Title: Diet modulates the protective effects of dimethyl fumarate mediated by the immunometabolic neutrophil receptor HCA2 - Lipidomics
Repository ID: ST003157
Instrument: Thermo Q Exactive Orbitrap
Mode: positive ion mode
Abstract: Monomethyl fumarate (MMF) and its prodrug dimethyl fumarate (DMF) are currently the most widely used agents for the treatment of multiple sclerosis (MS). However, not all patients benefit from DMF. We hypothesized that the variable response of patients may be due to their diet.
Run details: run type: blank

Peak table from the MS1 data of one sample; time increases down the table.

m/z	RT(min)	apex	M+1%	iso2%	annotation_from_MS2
476.303	1.28	8.1e6	23	5
520.329	1.28	6.9e6	27	5	undecaethylene glycol, C22H46O12 [M+NH4]+
564.355	1.28	4.8e6	28	5	C24H54NO13+
608.381	1.28	2.9e6	31	8	C26H58NO14+
652.407	1.28	2.2e6	30	9
696.433	1.28	1.6e6	25	5
459.276	1.28	7.3e5	20	-	C20H42O11 [M+H]+
740.458	1.28	7.1e5	34	9
481.258	1.28	6.0e5	25	-
525.284	1.28	5.1e5	23	-
503.303	1.28	3.4e5	-	-
784.484	1.28	3.3e5	53	-
256.298	1.28	3.3e5	23	-
569.310	1.28	3.0e5	28	-
302.194	1.28	2.7e5	-	-
432.277	1.30	6.8e6	21	3
388.251	1.30	3.1e6	20	4
371.225	1.30	2.4e6	22	3	C16H34O9 [M+H]+
261.129	1.30	2.1e6	11	-
415.250	1.30	1.7e6	14	3	C18H38O10 [M+H]+
327.199	1.30	9.8e5	15	-
437.232	1.30	6.9e5	31	-
497.232	1.30	5.8e5	21	-
541.258	1.30	5.7e5	22	-
393.206	1.30	5.3e5	25	-
277.103	1.30	4.1e5	-	-
453.206	1.30	3.8e5	27	-
344.225	1.30	3.4e5	23	-
349.180	1.30	3.2e5	-	-
409.180	1.30	3.1e5	20	-
585.284	1.30	3.0e5	-	-
275.046	1.30	2.9e5	12	-
312.251	1.30	2.8e5	16	-
305.155	1.32	6.1e5	15	-
365.154	1.32	3.3e5	-	-
353.220	1.35	3.3e5	-	-	C22H29N2O2+
275.126	1.41	4.7e5	18	-
321.241	1.55	5.2e5	21	3
279.092	1.58	7.1e5	20	-
289.106	1.60	3.7e5	17	2
389.155	1.60	2.6e5	21	2
484.253	1.98	4.1e5	24	5
311.125	1.98	3.2e5	12	5
489.208	1.98	2.7e5	27	5
264.232	2.10	3.1e5	21	2
284.330	2.67	2.1e6	20	2
482.323	2.69	2.9e6	27	4
298.346	2.76	4.9e5	20	2
515.382	2.87	2.8e5	25	5
820.596	3.02	4.4e5	46	15
776.570	3.05	8.2e5	45	11
732.544	3.07	1.3e6	40	11
688.517	3.09	1.6e6	38	10
599.334	3.12	2.7e5	31	59
644.491	3.14	1.5e6	35	-
468.345	3.14	4.9e5	33	7
600.464	3.18	1.5e6	33	8	C30H66NO10+
556.438	3.21	1.9e6	35	-
512.411	3.23	1.6e6	39	-
651.301	3.26	1.4e6	33	-
491.298	3.26	8.3e5	-	-
755.338	3.26	5.6e5	-	-
687.352	3.26	4.8e5	-	-
1137.723	3.26	4.6e5	-	-
609.335	3.26	4.4e5	-	-
510.379	3.26	4.3e5	-	-
635.329	3.26	3.7e5	-	-
641.273	3.26	3.6e5	-	-
665.317	3.26	3.6e5	-	-
719.289	3.26	2.8e5	-	-
529.396	3.30	3.9e8	29	5
551.377	3.30	4.8e7	30	6
528.390	3.30	2.5e7	-	-
1079.766	3.30	2.3e7	58	15
1057.784	3.30	1.7e7	53	16
492.304	3.30	1.3e7	22	4
511.385	3.30	7.9e6	28	6
550.371	3.30	3.6e6	-	-
1147.753	3.30	3.0e6	48	-
1078.760	3.30	2.7e6	-	-
619.364	3.30	2.3e6	36	-
1056.778	3.30	2.3e6	-	-
468.386	3.30	1.8e6	31	-
815.571	3.30	1.4e6	59	-
527.383	3.30	7.0e5	-	-
583.315	3.30	4.3e5	-	-
567.351	3.33	1.6e6	42	-
529.428	3.33	1.5e6	-	-
529.363	3.33	9.8e5	-	-
588.444	3.33	5.6e5	-	-
407.334	3.33	5.2e5	-	-
613.348	3.33	3.3e5	-	-
1037.719	3.36	1.3e6	65	-
1015.738	3.36	7.3e5	59	-
363.308	3.36	5.1e5	-	-
487.349	3.39	1.0e7	26	5
1059.703	3.39	1.4e6	54	-
470.260	3.39	9.7e5	-	-
346.331	3.39	6.7e5	-	-
599.300	3.39	4.1e5	-	-
